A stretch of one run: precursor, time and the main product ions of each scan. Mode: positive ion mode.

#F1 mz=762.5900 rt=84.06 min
[
184.0121,"999"
185.0273,"199"
186.0118,"84"
496.2686,"34"
563.7960,"40"
577.5820,"327"
621.6663,"119"
622.4362,"37"
719.4489,"48"
744.6108,"75"
]

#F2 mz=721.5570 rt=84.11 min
[
184.1420,"511"
185.2027,"113"
469.1378,"72"
575.6169,"74"
595.4050,"999"
596.3934,"125"
597.5894,"377"
606.4354,"806"
661.6579,"412"
704.5636,"115"
]

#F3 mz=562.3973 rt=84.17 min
[
279.2953,"303"
282.2610,"177"
303.2923,"324"
475.3085,"320"
488.9153,"170"
506.2292,"176"
527.5402,"304"
544.5583,"999"
545.3899,"238"
553.9265,"213"
]

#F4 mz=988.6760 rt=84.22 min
[
603.6644,"453"
605.6207,"316"
627.5864,"247"
629.7621,"304"
687.7324,"354"
689.6933,"584"
717.7673,"302"
899.4915,"266"
903.6356,"999"
970.5637,"668"
]

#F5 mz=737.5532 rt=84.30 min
[
211.0534,"394"
393.4330,"385"
519.2551,"737"
545.4463,"276"
597.6033,"301"
613.6046,"379"
622.4882,"302"
650.4026,"590"
663.5106,"768"
719.8625,"999"
]

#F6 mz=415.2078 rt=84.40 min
[
91.0902,"37"
119.0384,"999"
126.9750,"92"
133.0874,"36"
277.1132,"83"
279.0266,"25"
295.0694,"359"
327.1023,"32"
397.3810,"54"
398.1646,"39"
]

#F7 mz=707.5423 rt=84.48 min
[
184.0129,"999"
185.0243,"253"
447.3192,"69"
455.0695,"56"
520.5716,"53"
548.8405,"78"
583.8271,"65"
592.5107,"72"
665.7140,"42"
690.4412,"63"
]

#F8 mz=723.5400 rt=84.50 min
[
249.3106,"120"
270.3345,"87"
364.3635,"229"
365.3842,"136"
599.5846,"999"
608.3966,"107"
625.5882,"126"
664.5275,"230"
705.6955,"247"
706.5400,"236"
]

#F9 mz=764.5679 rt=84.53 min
[
378.3111,"216"
493.4586,"321"
507.4599,"97"
521.5911,"195"
579.6361,"99"
623.6144,"999"
705.5563,"397"
706.7563,"100"
721.7039,"107"
746.8272,"310"
]

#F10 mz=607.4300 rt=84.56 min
[
248.2833,"84"
265.2772,"175"
266.2462,"222"
267.2609,"206"
268.2603,"71"
322.2946,"109"
495.3694,"106"
532.6137,"81"
551.3082,"999"
598.3752,"80"
]

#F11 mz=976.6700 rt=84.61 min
[
609.2719,"399"
629.6712,"999"
631.6102,"472"
661.6263,"524"
694.6570,"411"
705.7153,"401"
845.6271,"927"
856.8101,"384"
859.7776,"495"
930.7144,"595"
]

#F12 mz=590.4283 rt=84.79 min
[
265.2816,"34"
427.3729,"31"
475.5005,"31"
516.6124,"28"
530.5503,"37"
544.5032,"34"
572.4518,"116"
573.4309,"999"
574.1478,"40"
582.2800,"99"
]

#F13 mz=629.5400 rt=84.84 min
[
175.0579,"33"
203.2118,"33"
271.1694,"84"
289.2237,"36"
341.2633,"999"
342.2627,"332"
343.3333,"172"
345.3157,"223"
555.5291,"70"
612.4152,"33"
]

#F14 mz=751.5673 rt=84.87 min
[
362.2957,"304"
364.2625,"999"
365.3310,"450"
387.3779,"257"
390.3372,"221"
391.3146,"457"
393.4250,"312"
610.6608,"302"
627.6851,"479"
733.7222,"341"
]

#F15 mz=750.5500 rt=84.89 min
[
361.3246,"179"
364.2725,"999"
365.4351,"90"
387.2339,"430"
390.3596,"637"
392.3436,"323"
609.6201,"173"
626.6559,"117"
707.5020,"148"
732.5833,"467"
]

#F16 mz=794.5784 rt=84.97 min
[
183.9547,"619"
457.3472,"161"
459.2864,"301"
495.5305,"157"
521.4499,"367"
523.5480,"999"
549.5181,"505"
653.6236,"695"
735.6351,"850"
776.8983,"203"
]

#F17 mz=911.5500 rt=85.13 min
[
282.9746,"316"
283.9168,"23"
627.5203,"34"
629.6758,"193"
649.6072,"54"
650.5718,"71"
651.5868,"999"
652.5444,"27"
669.6583,"38"
]

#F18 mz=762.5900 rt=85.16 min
[
184.0411,"999"
185.0362,"276"
186.0235,"86"
378.2770,"75"
577.6022,"277"
621.6936,"56"
719.7078,"44"
744.0350,"31"
745.8036,"36"
762.5988,"135"
]

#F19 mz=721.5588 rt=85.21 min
[
184.1160,"569"
185.0131,"107"
469.4610,"155"
595.4915,"999"
596.3873,"136"
597.6357,"321"
606.4885,"673"
661.4894,"248"
703.9305,"250"
704.6105,"191"
]

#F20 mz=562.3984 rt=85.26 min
[
255.2280,"174"
279.2606,"383"
363.2546,"211"
373.3926,"176"
380.2640,"172"
463.4355,"157"
532.3369,"148"
534.8489,"159"
544.6070,"999"
545.5450,"241"
]

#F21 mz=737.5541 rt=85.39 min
[
263.2929,"999"
519.3658,"103"
592.6147,"106"
601.5620,"140"
602.8243,"160"
607.4643,"138"
625.7036,"96"
663.5655,"296"
695.4431,"168"
705.5968,"164"
]

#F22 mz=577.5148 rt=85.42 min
[
137.1307,"32"
165.2138,"56"
237.2649,"44"
239.1894,"247"
247.3015,"64"
265.3029,"331"
321.3550,"82"
503.5590,"58"
569.0560,"46"
577.5213,"999"
]

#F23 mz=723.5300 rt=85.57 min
[
184.1635,"63"
249.2729,"79"
364.4278,"56"
599.6213,"999"
606.9618,"56"
625.6813,"68"
664.4997,"193"
687.7598,"57"
705.3936,"71"
706.3619,"170"
]

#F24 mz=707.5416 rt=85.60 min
[
184.0954,"999"
185.0594,"249"
580.6105,"158"
581.4624,"187"
583.4952,"72"
592.6027,"115"
628.6441,"65"
647.4710,"72"
682.9542,"76"
689.5243,"212"
]

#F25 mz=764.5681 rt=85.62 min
[
184.0444,"152"
378.3848,"154"
491.4374,"101"
493.5345,"192"
521.5335,"236"
591.9807,"97"
623.6314,"999"
705.4701,"132"
746.5742,"338"
747.4129,"198"
]

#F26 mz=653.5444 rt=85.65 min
[
175.1355,"201"
199.1556,"231"
313.2431,"306"
341.2727,"999"
367.3283,"537"
369.3521,"628"
597.4419,"231"
634.9150,"200"
635.6576,"820"
636.5377,"193"
]

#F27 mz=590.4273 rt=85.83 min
[
177.0973,"29"
252.2824,"39"
284.2426,"33"
474.6519,"29"
489.2430,"33"
531.0690,"67"
572.6051,"87"
573.4775,"999"
574.5277,"79"
581.4479,"46"
]

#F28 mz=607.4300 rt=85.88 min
[
265.3054,"216"
266.3236,"211"
495.3703,"93"
532.5898,"61"
533.6481,"39"
551.3398,"999"
552.5663,"55"
589.6926,"55"
590.6920,"51"
598.6512,"101"
]

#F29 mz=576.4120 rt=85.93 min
[
237.2784,"175"
265.2565,"192"
340.3311,"320"
475.3828,"341"
502.4943,"246"
512.3230,"154"
520.7129,"272"
525.6576,"209"
558.5507,"999"
559.4187,"938"
]

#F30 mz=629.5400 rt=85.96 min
[
163.0768,"45"
189.1678,"32"
267.2431,"42"
271.1780,"128"
289.2047,"63"
341.2851,"999"
342.3098,"363"
343.2987,"211"
345.2990,"257"
612.5552,"39"
]

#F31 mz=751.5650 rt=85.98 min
[
364.3051,"999"
365.2775,"729"
387.3127,"608"
388.3750,"599"
390.2692,"212"
391.3277,"252"
392.3411,"405"
393.4588,"233"
627.6644,"301"
733.6309,"909"
]

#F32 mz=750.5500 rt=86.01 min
[
361.3511,"149"
364.2153,"999"
387.2998,"404"
390.2744,"643"
392.2922,"177"
479.4941,"50"
609.6472,"55"
626.6300,"53"
627.6309,"59"
732.6148,"273"
]

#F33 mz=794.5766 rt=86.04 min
[
184.0085,"640"
459.2786,"233"
495.5853,"220"
509.5535,"203"
521.5222,"530"
523.6130,"999"
549.5981,"346"
653.7049,"900"
735.6228,"429"
777.6733,"336"
]

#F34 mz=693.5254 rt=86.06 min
[
184.2341,"784"
380.4453,"205"
409.3582,"271"
448.3964,"211"
552.7684,"190"
633.7628,"439"
648.5025,"232"
675.5474,"999"
676.5707,"231"
685.4059,"373"
]

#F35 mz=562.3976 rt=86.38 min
[
326.1783,"239"
340.3395,"398"
451.4632,"241"
461.6989,"257"
475.1328,"503"
484.2723,"397"
503.5398,"295"
506.3620,"225"
544.5621,"919"
545.4350,"999"
]

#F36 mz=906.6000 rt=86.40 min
[
604.7866,"202"
605.6675,"922"
606.6324,"207"
607.4854,"378"
633.8123,"371"
635.5510,"192"
747.7322,"184"
821.6956,"999"
847.7332,"199"
889.8991,"291"
]

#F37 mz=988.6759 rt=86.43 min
[
463.3414,"183"
577.4742,"157"
603.4810,"263"
631.6998,"258"
687.6202,"286"
902.2215,"196"
903.6056,"999"
916.7584,"136"
970.5316,"181"
972.1139,"397"
]

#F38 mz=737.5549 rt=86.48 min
[
184.0692,"89"
263.2676,"999"
339.3755,"93"
503.4865,"95"
597.6312,"177"
601.6251,"124"
611.4213,"105"
613.8077,"113"
663.5770,"235"
719.4432,"254"
]

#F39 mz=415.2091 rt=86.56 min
[
91.0977,"50"
119.0474,"999"
127.0344,"103"
133.0615,"47"
247.1720,"58"
259.1106,"40"
277.1323,"83"
279.0982,"23"
295.1060,"282"
397.3759,"114"
]

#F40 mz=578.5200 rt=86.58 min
[
239.2554,"480"
240.1728,"640"
265.2252,"740"
266.2423,"999"
322.2729,"217"
504.5520,"373"
522.5168,"216"
560.6747,"320"
561.6906,"325"
570.1495,"274"
]

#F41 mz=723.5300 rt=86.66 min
[
249.2774,"92"
364.2974,"162"
365.2538,"122"
386.7144,"118"
599.5361,"999"
608.6335,"135"
625.7360,"208"
664.6428,"113"
705.7769,"122"
706.6187,"256"
]

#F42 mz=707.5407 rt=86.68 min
[
184.0478,"999"
185.0555,"171"
186.0872,"69"
328.1269,"55"
581.4567,"116"
592.4629,"191"
609.7549,"43"
620.4846,"42"
651.7116,"96"
689.6932,"117"
]

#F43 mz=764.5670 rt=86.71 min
[
184.1351,"114"
378.2605,"163"
493.4374,"314"
521.6656,"132"
547.5123,"132"
623.5705,"999"
705.5842,"174"
721.6686,"113"
746.2371,"118"
747.0151,"196"
]

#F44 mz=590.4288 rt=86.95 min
[
251.2562,"87"
454.1074,"38"
455.4007,"38"
503.5814,"37"
549.8152,"36"
555.4128,"37"
558.5602,"87"
572.5676,"105"
573.4038,"999"
581.8018,"61"
]

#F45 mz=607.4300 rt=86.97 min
[
265.3100,"205"
266.2799,"191"
267.2541,"169"
268.2728,"45"
299.6974,"40"
321.2823,"33"
322.3160,"101"
495.3174,"48"
551.3185,"999"
598.4890,"43"
]

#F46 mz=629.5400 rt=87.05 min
[
203.2491,"37"
267.2711,"41"
271.1863,"98"
289.2517,"64"
327.1982,"50"
341.2841,"999"
342.2794,"326"
343.2724,"243"
345.2379,"217"
555.6042,"33"
]

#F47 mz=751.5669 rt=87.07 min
[
277.2897,"291"
364.2834,"889"
365.2700,"559"
387.3107,"317"
388.3788,"322"
390.3329,"999"
391.3755,"687"
393.2558,"308"
627.5871,"439"
733.7718,"522"
]

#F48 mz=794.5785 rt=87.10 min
[
184.0213,"920"
457.3229,"167"
459.3361,"190"
521.4868,"438"
523.0403,"242"
523.6487,"999"
549.5532,"262"
653.7073,"898"
735.6832,"700"
776.6240,"201"
]

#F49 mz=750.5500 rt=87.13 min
[
359.3739,"253"
361.3196,"162"
364.2647,"999"
387.3243,"554"
390.2295,"731"
392.3019,"404"
609.6416,"245"
626.5736,"89"
707.5993,"214"
732.5968,"414"
]

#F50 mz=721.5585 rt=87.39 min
[
184.0340,"403"
185.1412,"117"
469.1827,"82"
595.3647,"999"
596.3839,"123"
597.5944,"279"
606.5565,"407"
661.6721,"103"
703.7092,"105"
704.5949,"244"
]

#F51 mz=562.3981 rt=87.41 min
[
227.2858,"343"
255.0868,"302"
340.2627,"624"
409.3100,"394"
461.1733,"305"
464.2557,"319"
520.2849,"559"
535.1214,"303"
544.7849,"999"
545.4764,"675"
]

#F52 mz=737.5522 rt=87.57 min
[
466.4468,"356"
578.4401,"376"
607.4745,"950"
608.4639,"406"
613.5490,"606"
653.2854,"358"
663.6469,"999"
702.3348,"680"
719.7137,"953"
729.5931,"438"
]

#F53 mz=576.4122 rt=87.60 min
[
185.0756,"378"
239.1572,"405"
319.2131,"761"
320.2817,"392"
341.2279,"395"
475.4530,"602"
519.5273,"485"
520.5403,"700"
558.5953,"405"
559.4590,"999"
]

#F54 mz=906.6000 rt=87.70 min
[
577.6583,"390"
578.6855,"215"
605.7023,"999"
606.6168,"217"
607.6919,"937"
633.7589,"284"
646.6920,"234"
761.6233,"266"
821.7657,"351"
890.0828,"416"
]

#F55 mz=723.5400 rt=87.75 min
[
359.3390,"111"
577.5048,"102"
597.4614,"105"
599.5537,"999"
600.5217,"94"
625.6175,"131"
664.5516,"166"
705.5735,"456"
706.5322,"452"
714.8583,"90"
]

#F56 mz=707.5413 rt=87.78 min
[
184.0488,"999"
185.0564,"195"
389.2140,"52"
409.3063,"63"
561.6211,"54"
583.7443,"166"
588.0972,"88"
592.5331,"97"
677.4682,"47"
690.0339,"152"
]

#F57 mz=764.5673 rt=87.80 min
[
184.1502,"293"
493.5411,"999"
507.5768,"268"
521.6418,"270"
579.7509,"270"
623.5980,"963"
640.5853,"275"
704.9869,"315"
705.7065,"716"
746.7134,"615"
]

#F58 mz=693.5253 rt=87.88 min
[
184.1342,"999"
231.2518,"616"
299.0990,"648"
328.0706,"493"
475.4416,"357"
531.4686,"500"
581.5539,"391"
664.1505,"440"
675.3810,"524"
676.2432,"420"
]

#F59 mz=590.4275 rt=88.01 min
[
215.0101,"30"
251.2823,"45"
335.3323,"31"
439.4460,"33"
513.5791,"31"
530.1133,"39"
555.6874,"34"
562.3538,"32"
572.6711,"244"
573.5117,"999"
]

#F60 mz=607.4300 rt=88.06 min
[
137.1062,"54"
265.2722,"136"
266.2934,"253"
268.3267,"89"
322.3468,"52"
495.2875,"131"
532.5632,"48"
551.3333,"999"
598.4600,"99"
599.0686,"91"
]

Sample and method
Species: Homo sapiens
Mass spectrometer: LTQ Orbitrap Velos
Preparation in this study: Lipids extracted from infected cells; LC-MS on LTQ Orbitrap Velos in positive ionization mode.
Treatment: icSARS-CoV infection
Material: cells
Dose: MOI 5
Time: 36 h post-infection
Strain: 2B4
Method: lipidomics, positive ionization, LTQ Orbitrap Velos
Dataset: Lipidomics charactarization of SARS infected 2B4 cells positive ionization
